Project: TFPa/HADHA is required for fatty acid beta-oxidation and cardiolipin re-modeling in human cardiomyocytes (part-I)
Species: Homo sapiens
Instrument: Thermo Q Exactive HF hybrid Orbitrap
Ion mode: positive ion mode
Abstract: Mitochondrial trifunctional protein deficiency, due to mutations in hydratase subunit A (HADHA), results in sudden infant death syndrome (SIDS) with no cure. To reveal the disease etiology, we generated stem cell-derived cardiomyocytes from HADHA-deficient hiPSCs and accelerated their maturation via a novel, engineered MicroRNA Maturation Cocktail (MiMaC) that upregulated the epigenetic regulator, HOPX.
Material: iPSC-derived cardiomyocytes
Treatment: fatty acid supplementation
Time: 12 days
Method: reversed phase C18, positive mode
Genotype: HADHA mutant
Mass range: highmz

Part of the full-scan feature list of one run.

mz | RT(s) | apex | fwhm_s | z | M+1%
1508.4367 | 537 | 3.9e4 | 1 | - | -
1672.3207 | 537 | 3.7e4 | 4 | - | -
1691.7986 | 537 | 1.4e5 | 9 | - | -
1750.7563 | 537 | 6.0e4 | 6 | 1 | 98
1631.3398 | 537 | 4.7e4 | 3 | - | -
1592.8781 | 537 | 4.5e4 | 2 | - | -
1704.8159 | 537 | 4.2e4 | 3 | - | -
1712.7994 | 537 | 4.1e4 | 4 | - | -
1714.8017 | 537 | 3.7e4 | 5 | - | -
1696.8070 | 537 | 3.7e4 | 2 | - | -
1602.8784 | 537 | 7.1e4 | 3 | - | -
1674.8258 | 537 | 4.7e4 | 6 | - | -
1676.8369 | 537 | 4.1e4 | 5 | - | -
1585.3807 | 538 | 4.3e4 | 8 | - | -
1769.7608 | 538 | 3.6e4 | 3 | - | -
1705.8043 | 538 | 4.1e4 | 3 | - | -
1677.8263 | 538 | 4.0e4 | 4 | - | -
1558.9165 | 538 | 1.2e5 | 5 | 1 | 65
1589.3999 | 538 | 5.8e4 | 4 | - | -
1478.0026 | 539 | 4.6e5 | 5 | - | -
1600.9045 | 539 | 2.2e5 | 7 | - | -
1518.4424 | 539 | 1.9e5 | 5 | 1 | 58
1507.9557 | 539 | 1.4e5 | 5 | 1 | 32
1659.8622 | 539 | 1.2e5 | 8 | - | -
1528.9339 | 539 | 9.7e4 | 4 | 2 | 166
1508.4577 | 539 | 9.2e4 | 4 | 1 | 33
1559.4165 | 539 | 9.0e4 | 4 | 1 | 40
1716.8167 | 539 | 6.3e4 | 10 | 1 | 125
1775.7761 | 539 | 4.7e4 | 7 | - | -
1526.4248 | 539 | 4.5e4 | 4 | 1 | 76
1586.8937 | 539 | 4.5e4 | 4 | - | -
1773.7721 | 539 | 4.0e4 | 7 | - | -
1630.8767 | 539 | 3.8e4 | 4 | - | -
1601.4025 | 539 | 4.7e4 | 4 | 1 | 64
1630.3814 | 539 | 4.5e4 | 4 | - | -
1644.8538 | 539 | 4.0e4 | 2 | - | -
1507.4515 | 540 | 1.6e5 | 5 | - | -
1657.8556 | 540 | 9.7e4 | 12 | 1 | 143
1531.4519 | 540 | 7.7e4 | 4 | - | -
1557.9127 | 540 | 6.8e4 | 6 | 2 | 138
